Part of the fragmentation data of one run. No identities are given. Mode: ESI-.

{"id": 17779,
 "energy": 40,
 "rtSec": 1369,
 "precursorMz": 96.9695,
 "msms": [[78.959,100],[96.970,17]]}

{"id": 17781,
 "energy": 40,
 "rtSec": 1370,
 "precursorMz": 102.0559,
 "msms": [[102.056,100],[73.029,37],[61.988,25],[84.046,11]]}

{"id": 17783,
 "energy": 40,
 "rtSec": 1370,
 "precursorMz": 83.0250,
 "msms": [[83.025,100],[55.019,3]]}

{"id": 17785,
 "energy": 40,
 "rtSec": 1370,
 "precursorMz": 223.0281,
 "msms": [[223.028,100],[74.990,11],[149.009,9],[180.900,6],[206.996,5],[78.959,3],[73.007,2],[79.875,2]]}

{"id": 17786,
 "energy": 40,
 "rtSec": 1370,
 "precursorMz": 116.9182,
 "msms": [[99.926,100]]}

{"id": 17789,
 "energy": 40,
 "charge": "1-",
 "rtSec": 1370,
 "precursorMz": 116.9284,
 "msms": [[100.926,100]]}

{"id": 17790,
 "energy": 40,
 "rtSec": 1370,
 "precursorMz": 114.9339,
 "msms": [[114.934,100],[97.931,25],[71.050,9],[97.029,2],[71.014,2]]}

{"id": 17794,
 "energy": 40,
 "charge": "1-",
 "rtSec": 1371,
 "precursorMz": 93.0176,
 "msms": [[74.991,100],[76.987,64],[73.011,58],[65.040,34]]}

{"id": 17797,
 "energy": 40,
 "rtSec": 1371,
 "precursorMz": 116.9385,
 "msms": [[99.926,100]]}

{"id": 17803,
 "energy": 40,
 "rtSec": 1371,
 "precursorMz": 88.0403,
 "msms": [[88.040,100],[70.053,11],[67.012,10]]}

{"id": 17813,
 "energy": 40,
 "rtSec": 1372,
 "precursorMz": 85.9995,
 "msms": [[86.000,100],[53.066,3]]}

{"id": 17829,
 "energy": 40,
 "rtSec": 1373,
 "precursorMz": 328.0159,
 "msms": [[116.928,100],[99.926,9],[304.289,5],[129.108,4]]}

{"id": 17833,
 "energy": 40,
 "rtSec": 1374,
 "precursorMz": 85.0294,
 "msms": [[85.029,100],[70.016,4]]}

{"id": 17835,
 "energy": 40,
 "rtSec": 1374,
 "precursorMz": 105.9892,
 "msms": [[59.996,100],[78.959,97],[65.014,24],[64.019,22],[105.989,9]]}

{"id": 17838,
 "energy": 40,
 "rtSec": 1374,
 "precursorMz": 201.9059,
 "msms": [[116.928,100],[99.926,7]]}

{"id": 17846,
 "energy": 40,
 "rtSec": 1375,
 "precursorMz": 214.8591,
 "msms": [[197.856,100],[214.859,63],[114.934,41],[116.929,36],[197.836,4]]}

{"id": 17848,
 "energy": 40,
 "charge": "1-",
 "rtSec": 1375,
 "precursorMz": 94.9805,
 "msms": [[77.970,100],[78.959,18]]}

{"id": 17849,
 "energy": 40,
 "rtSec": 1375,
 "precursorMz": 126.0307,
 "msms": [[126.031,100],[55.030,11]]}

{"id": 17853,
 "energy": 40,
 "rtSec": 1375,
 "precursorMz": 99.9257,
 "msms": [[99.926,100],[58.030,26],[58.910,3],[80.097,3]]}

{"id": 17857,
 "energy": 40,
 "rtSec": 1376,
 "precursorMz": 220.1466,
 "msms": [[220.147,100],[205.123,26],[148.053,7],[116.928,3],[205.145,2],[55.044,2],[55.047,1],[118.960,1],[78.953,1],[142.824,1]]}

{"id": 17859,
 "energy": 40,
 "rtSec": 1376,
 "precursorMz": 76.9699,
 "msms": [[76.970,100],[59.985,5],[59.967,2],[61.964,1]]}

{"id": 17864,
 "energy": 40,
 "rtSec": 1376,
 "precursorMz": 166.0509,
 "msms": [[166.054,100],[79.957,56],[68.996,6],[80.965,4]]}

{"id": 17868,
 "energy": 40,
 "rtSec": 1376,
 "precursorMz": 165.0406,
 "msms": [[149.009,100],[165.041,22],[79.957,21],[121.029,21],[74.991,9],[91.022,5]]}

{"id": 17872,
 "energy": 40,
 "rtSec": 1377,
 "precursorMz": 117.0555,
 "msms": [[99.926,100]]}

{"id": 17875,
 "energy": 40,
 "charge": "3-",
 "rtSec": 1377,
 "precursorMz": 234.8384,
 "msms": [[220.147,100],[190.849,63],[208.859,16],[177.092,5],[178.098,5],[220.122,5]]}

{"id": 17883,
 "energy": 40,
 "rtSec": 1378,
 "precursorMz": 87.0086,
 "msms": [[78.959,100],[87.009,65]]}

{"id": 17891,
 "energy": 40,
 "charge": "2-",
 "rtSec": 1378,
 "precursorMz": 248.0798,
 "msms": [[248.080,100],[184.002,85],[184.504,9],[231.856,8],[79.957,7],[191.010,5],[176.993,4],[465.820,4],[81.901,4],[54.620,4],[273.594,4],[296.962,3]]}

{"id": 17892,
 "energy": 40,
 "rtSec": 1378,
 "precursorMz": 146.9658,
 "msms": [[61.988,100]]}

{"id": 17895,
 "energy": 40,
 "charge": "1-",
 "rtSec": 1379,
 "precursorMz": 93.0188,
 "msms": [[74.991,100],[73.011,63],[76.988,60],[65.039,36]]}

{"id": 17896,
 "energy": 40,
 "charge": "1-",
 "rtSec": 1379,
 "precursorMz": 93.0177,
 "msms": [[74.991,100],[73.011,62],[76.987,58],[65.039,32]]}

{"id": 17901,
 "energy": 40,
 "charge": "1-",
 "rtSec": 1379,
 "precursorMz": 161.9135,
 "msms": [[115.921,100],[161.914,16]]}

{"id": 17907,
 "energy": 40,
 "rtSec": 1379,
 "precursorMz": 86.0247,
 "msms": [[86.000,100],[86.025,8],[86.061,7],[86.033,4],[85.121,3]]}

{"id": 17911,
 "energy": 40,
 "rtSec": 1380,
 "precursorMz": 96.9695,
 "msms": [[78.959,100],[96.969,18]]}

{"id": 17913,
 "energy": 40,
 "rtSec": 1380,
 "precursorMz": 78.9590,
 "msms": [[78.959,100],[74.033,1]]}

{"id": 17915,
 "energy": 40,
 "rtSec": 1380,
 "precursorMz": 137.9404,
 "msms": [[108.022,100],[111.937,20],[137.940,9]]}

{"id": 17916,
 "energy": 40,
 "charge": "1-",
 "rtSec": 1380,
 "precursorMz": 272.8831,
 "msms": [[116.928,100],[61.988,26],[272.883,19]]}

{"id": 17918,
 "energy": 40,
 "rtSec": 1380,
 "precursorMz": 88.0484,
 "msms": [[88.048,100],[55.067,16],[68.022,13],[70.975,12]]}

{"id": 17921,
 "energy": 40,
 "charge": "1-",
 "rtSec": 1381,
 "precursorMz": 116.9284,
 "msms": [[100.926,100]]}

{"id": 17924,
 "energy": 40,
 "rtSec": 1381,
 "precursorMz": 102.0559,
 "msms": [[102.056,100],[73.029,34],[61.988,20]]}

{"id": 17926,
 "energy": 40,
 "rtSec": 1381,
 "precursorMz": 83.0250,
 "msms": [[83.025,100],[55.018,6],[52.894,3]]}

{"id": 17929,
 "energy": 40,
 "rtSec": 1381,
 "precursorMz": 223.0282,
 "msms": [[223.028,100],[149.009,11],[74.991,11],[78.959,4],[180.901,4],[206.997,3],[190.996,3],[71.072,2]]}

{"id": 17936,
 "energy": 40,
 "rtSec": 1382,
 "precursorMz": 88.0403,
 "msms": [[88.040,100],[60.045,13],[55.970,12],[56.051,10]]}

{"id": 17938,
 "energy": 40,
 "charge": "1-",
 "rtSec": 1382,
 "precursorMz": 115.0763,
 "msms": [[99.926,100]]}

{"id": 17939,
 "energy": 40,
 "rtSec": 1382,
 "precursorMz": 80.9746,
 "msms": [[78.959,100],[80.975,96],[62.964,5]]}

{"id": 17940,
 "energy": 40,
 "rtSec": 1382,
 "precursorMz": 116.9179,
 "msms": [[99.926,100]]}

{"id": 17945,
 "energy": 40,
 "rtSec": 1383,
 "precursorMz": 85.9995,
 "msms": [[86.000,100],[65.560,3],[64.627,3]]}

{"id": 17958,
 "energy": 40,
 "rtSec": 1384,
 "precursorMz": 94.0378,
 "msms": [[94.038,100],[76.970,58],[66.035,10]]}

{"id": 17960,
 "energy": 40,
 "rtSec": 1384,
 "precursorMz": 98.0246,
 "msms": [[98.025,100],[70.030,4],[66.392,2],[83.829,2]]}

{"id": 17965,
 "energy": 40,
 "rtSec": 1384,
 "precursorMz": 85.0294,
 "msms": [[85.029,100],[51.834,3]]}

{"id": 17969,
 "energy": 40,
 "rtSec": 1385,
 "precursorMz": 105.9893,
 "msms": [[59.996,100],[78.959,96],[65.014,18],[105.989,14],[64.019,12]]}

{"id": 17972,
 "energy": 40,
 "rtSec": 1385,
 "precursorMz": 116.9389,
 "msms": [[99.926,100]]}

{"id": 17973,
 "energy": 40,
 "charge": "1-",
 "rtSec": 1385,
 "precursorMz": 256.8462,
 "msms": [[116.928,100],[229.251,7],[156.895,5]]}

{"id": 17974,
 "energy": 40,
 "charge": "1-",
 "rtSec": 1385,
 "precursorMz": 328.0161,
 "msms": [[116.928,100],[99.926,5],[75.125,5],[139.896,5],[54.446,4]]}

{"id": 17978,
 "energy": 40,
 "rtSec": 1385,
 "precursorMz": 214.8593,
 "msms": [[197.857,100],[214.859,61],[116.928,40],[114.934,33]]}

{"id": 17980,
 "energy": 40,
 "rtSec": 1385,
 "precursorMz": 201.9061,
 "msms": [[116.928,100],[99.926,5]]}

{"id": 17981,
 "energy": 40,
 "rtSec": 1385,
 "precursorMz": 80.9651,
 "msms": [[78.959,100],[80.965,65],[62.964,6]]}

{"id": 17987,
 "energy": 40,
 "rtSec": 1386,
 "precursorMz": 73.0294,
 "msms": [[73.029,100],[71.014,1]]}

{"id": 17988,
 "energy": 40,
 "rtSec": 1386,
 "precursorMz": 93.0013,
 "msms": [[74.991,100],[76.988,65],[73.011,49],[93.002,34],[65.040,17]]}

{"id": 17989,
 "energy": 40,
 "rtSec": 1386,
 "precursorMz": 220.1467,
 "msms": [[220.147,100],[205.123,29],[148.053,5],[116.928,3],[202.853,2],[133.066,1],[134.069,1]]}

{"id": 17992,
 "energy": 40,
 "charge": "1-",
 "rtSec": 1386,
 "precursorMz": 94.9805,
 "msms": [[77.970,100],[78.959,15]]}

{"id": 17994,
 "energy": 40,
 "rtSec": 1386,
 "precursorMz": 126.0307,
 "msms": [[126.031,100],[55.030,17]]}

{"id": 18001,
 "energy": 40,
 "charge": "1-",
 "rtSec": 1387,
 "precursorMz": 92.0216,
 "msms": [[75.990,100],[74.991,26],[92.021,18],[60.967,6],[65.014,6],[59.967,5]]}

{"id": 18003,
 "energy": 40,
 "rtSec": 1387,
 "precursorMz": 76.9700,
 "msms": [[76.970,100],[59.985,5],[59.967,3],[61.964,1]]}

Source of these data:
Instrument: Thermo Q Exactive HF-X Orbitrap
Method: data-dependent MS/MS, negative mode
Run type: pooled QC
Run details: chromatography: HILIC; SeQuant ZIC- pHILIC (150 x 2.1mm,5um); material: Brain
Study: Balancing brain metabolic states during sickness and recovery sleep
